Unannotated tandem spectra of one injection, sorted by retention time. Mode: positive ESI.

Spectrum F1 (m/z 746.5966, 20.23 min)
strong (>30%): 184.073 703.489
medium (5-30%): 185.058 186.022 386.241 605.502 623.548

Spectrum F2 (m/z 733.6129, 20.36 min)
strong (>30%): 184.074
medium (5-30%): 185.077 186.078

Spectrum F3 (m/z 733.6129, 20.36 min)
strong (>30%): 184.064 185.069
medium (5-30%): 186.090 715.613

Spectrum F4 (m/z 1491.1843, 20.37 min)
strong (>30%): 731.692 760.693 943.791
medium (5-30%): 774.715 943.165

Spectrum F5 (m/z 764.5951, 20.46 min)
strong (>30%): 184.074 185.077 186.078
medium (5-30%): 187.082

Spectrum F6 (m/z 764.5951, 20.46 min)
strong (>30%): 184.065 185.054 186.079
medium (5-30%): 187.088 637.087

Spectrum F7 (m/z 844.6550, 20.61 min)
strong (>30%): 785.574 786.695
medium (5-30%): 184.079 506.494 526.354 588.426 659.559 661.597 702.267 784.600 814.147 832.694
weak (<5%): 504.354 527.345 703.506 814.761

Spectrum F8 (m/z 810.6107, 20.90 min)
strong (>30%): 750.608 751.591
medium (5-30%): 184.009 626.613 627.678 749.707

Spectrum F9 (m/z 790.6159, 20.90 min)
strong (>30%): 184.074 185.077 186.078
medium (5-30%): 187.082

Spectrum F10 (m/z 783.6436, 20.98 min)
strong (>30%): 184.020
medium (5-30%): 723.507 724.469 765.698
weak (<5%): 628.654

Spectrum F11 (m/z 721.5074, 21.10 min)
strong (>30%): 184.030 597.622
medium (5-30%): 185.104 280.311 281.301 289.324 355.183 386.149 403.120 477.518 544.614 565.286 574.453 575.644 580.527 596.447 639.527 663.355 694.808 703.719 704.687
weak (<5%): 186.957 255.305 435.225 493.565 577.437 591.363 661.620

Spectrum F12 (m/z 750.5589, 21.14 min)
strong (>30%): 184.088 625.604 626.620
medium (5-30%): 185.078 364.372 387.291 390.380 392.386 651.689 663.562 732.675
weak (<5%): 706.655 707.616

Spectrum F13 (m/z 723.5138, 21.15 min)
strong (>30%): 663.380 664.449 723.522
medium (5-30%): 183.949 186.069 577.574 598.618 599.550 625.556 704.554 705.507 706.490
weak (<5%): 608.440

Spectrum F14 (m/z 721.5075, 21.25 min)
strong (>30%): 184.074
medium (5-30%): 185.078 186.078

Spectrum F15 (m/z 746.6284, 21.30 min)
strong (>30%): 184.059 605.642
medium (5-30%): 185.081 603.621 604.630 728.694

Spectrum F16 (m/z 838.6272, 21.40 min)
strong (>30%): 184.051
medium (5-30%): 185.036 778.639 779.594
weak (<5%): 777.581

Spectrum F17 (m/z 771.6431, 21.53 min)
strong (>30%): 184.022
medium (5-30%): 711.543 712.544 753.623
weak (<5%): 710.616

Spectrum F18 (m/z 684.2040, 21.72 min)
strong (>30%): 149.045 221.085 225.044 341.019 355.071 359.030 429.090
medium (5-30%): 147.066 167.056 207.033 223.064 239.096 266.285 267.000 281.052 285.010 299.063 400.986 418.997 475.004
weak (<5%): 324.988

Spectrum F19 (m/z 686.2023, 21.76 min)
strong (>30%): 149.045 221.085 225.044 341.019 342.019 343.017 355.071 356.072 357.069 359.030 360.030 361.028 431.088
medium (5-30%): 147.066 151.042 222.086 223.080 227.040 239.095 281.051 285.011 287.007 299.063 301.061 402.984 429.090 430.091 477.005

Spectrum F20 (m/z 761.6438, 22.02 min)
strong (>30%): 184.124
medium (5-30%): 185.101 186.056 743.784

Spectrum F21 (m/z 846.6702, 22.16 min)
strong (>30%): 661.699 787.618 788.688
medium (5-30%): 663.716 837.167

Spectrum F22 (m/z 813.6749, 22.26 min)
strong (>30%): 184.060
medium (5-30%): 185.075 794.725 795.754

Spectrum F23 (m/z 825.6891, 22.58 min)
strong (>30%): 184.035
medium (5-30%): 185.048 765.666 766.626 807.704 825.687
weak (<5%): 642.584 795.484 796.370

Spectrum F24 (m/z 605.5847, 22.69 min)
strong (>30%): 299.251 346.349 570.575 588.513
weak (<5%): 569.547

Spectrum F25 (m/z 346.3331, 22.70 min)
strong (>30%): 254.295 272.327
medium (5-30%): 81.098 97.115 121.096 135.153 158.193 163.199 271.336 328.229
weak (<5%): 136.167 150.183 290.270

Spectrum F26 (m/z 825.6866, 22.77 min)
strong (>30%): 184.039
medium (5-30%): 765.698 766.647 807.729 825.689

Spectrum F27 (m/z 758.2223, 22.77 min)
strong (>30%): 149.045 184.074 221.085 225.044 281.052 299.063 341.019 355.071 359.029 415.038
medium (5-30%): 147.066 167.056 207.033 239.096 267.000 285.010 326.967 344.978 400.986 429.090 475.005
weak (<5%): 223.064

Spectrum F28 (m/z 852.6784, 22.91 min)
strong (>30%): 184.033
medium (5-30%): 185.019 792.609 793.616

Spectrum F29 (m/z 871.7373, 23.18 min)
strong (>30%): 688.648 812.708
medium (5-30%): 633.520 687.684 689.591 811.680 813.703 836.049 853.830 854.883
weak (<5%): 853.202

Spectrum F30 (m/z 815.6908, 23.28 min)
strong (>30%): 184.060 797.771
medium (5-30%): 185.082 186.050

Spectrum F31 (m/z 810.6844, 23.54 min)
strong (>30%): 184.074 626.586 627.590 751.582
medium (5-30%): 146.982 750.579
weak (<5%): 125.000 264.270 283.266

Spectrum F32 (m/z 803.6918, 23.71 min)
strong (>30%): 184.100
medium (5-30%): 185.002 784.752 785.736

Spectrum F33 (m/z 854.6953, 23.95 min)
strong (>30%): 184.067
medium (5-30%): 185.047 794.737 795.739

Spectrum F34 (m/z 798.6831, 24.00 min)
strong (>30%): 184.074
medium (5-30%): 185.077 264.269
weak (<5%): 125.000

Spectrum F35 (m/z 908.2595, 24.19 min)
strong (>30%): 149.045 184.074 221.085 225.044 281.052 299.063 341.019 355.071 359.029
medium (5-30%): 185.078 222.085 223.081 226.044 239.095 275.971 282.052 283.050 285.010 342.018 343.017 356.072 357.069 360.030 361.028 429.089 430.090 431.088 633.391

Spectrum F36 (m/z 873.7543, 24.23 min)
strong (>30%): 635.385 837.785 855.734 873.745
medium (5-30%): 184.076 310.216 527.690 590.759 599.546 600.700 634.391 681.494 690.063 690.752 711.761 749.782 773.571 782.711 813.865 814.668 815.775 838.710 839.829 844.786 853.846 854.915 856.735 865.205

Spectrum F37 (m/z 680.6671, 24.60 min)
strong (>30%): 662.601 663.475
medium (5-30%): 297.329 311.286 312.277 325.242 550.279 604.601 620.490 621.325 622.617 624.522 644.570 645.499 671.986
weak (<5%): 424.350 636.482

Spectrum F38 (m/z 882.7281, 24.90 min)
strong (>30%): 184.029
medium (5-30%): 185.025 822.716 823.662 864.751

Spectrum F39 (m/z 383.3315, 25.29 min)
strong (>30%): 365.199 383.336
medium (5-30%): 163.174 247.304 253.128 271.228 295.130 311.339 323.120 327.064 347.194
weak (<5%): 109.099 123.031 135.124 137.117 157.113 183.212 193.116 209.178 239.241 251.173 285.184 309.083 325.155 337.300 339.094 341.269 366.250

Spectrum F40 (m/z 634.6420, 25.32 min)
strong (>30%): 264.269 265.273
medium (5-30%): 252.270 253.273 266.276 282.280 283.283 284.286 368.390 616.639
weak (<5%): 634.645

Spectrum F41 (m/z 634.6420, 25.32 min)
strong (>30%): 265.325 615.791 616.674
medium (5-30%): 266.305 282.341 283.327 603.734 604.713 615.160

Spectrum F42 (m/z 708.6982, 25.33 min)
strong (>30%): 632.705 650.637 690.597
medium (5-30%): 323.332 411.408 648.176 651.364 663.565 672.637 691.530
weak (<5%): 410.293 578.415 631.842 649.131 662.657

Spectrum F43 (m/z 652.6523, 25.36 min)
strong (>30%): 297.280 311.295 634.654
medium (5-30%): 133.086 265.271 283.264 284.297 298.314 309.280 325.310 368.392
weak (<5%): 122.082 264.268 280.300

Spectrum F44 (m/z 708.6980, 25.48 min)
strong (>30%): 690.786 691.635
medium (5-30%): 323.364 341.277 579.486 632.704 648.517 649.387 650.599 651.397 663.560 672.786 673.711 681.668 689.766
weak (<5%): 423.451 451.260 452.469 453.340 561.591 647.732 652.613 664.684

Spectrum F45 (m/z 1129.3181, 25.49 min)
strong (>30%): 149.045 221.085 225.044 239.096 281.052 285.010 299.062 341.018 355.071 356.071 359.029
medium (5-30%): 147.066 167.056 207.033 222.086 266.999 282.052 283.049 300.062 301.060 342.019 343.019 344.976 357.069 360.030 361.028 400.986 415.037

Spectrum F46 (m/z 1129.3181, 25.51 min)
strong (>30%): 149.045 221.085 225.044 239.095 281.052 285.010 299.063 341.019 355.071 356.072 359.030
medium (5-30%): 147.066 167.056 207.033 222.085 226.044 267.000 282.052 286.010 300.063 342.019 344.978 360.030 400.987 401.984 415.038 416.038 429.088

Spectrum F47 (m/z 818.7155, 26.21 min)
strong (>30%): 801.789
medium (5-30%): 519.511 520.486 521.492 546.522 547.512 600.597 601.576 783.786 800.971
weak (<5%): 522.501 575.562

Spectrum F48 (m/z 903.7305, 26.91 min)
strong (>30%): 622.491 903.735
medium (5-30%): 599.505 600.510 601.514 602.523 620.476 621.487 623.495 624.505
weak (<5%): 95.086 109.101 123.117 263.238 264.241 303.231 597.490 598.494 603.528 619.473 625.509

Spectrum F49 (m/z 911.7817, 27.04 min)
strong (>30%): 109.101 133.103 276.334 291.232 298.753 348.748 372.929 417.848 530.834 622.448 734.066 808.946 881.597

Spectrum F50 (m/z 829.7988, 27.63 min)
strong (>30%): 523.477 570.559
medium (5-30%): 546.463 547.570 569.564 572.460 573.566 574.523 600.578 601.571 812.810

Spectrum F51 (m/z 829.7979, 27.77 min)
strong (>30%): 523.475 570.549
medium (5-30%): 94.886 95.085 136.860 183.011 396.336 422.824 432.978 738.284 791.502
weak (<5%): 96.116 109.103 177.912

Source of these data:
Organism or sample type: Homo sapiens
Instrument: LTQ Velos ETD
Method: LC-MS/MS lipidomics positive mode
Clinical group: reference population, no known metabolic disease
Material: blood plasma
Study: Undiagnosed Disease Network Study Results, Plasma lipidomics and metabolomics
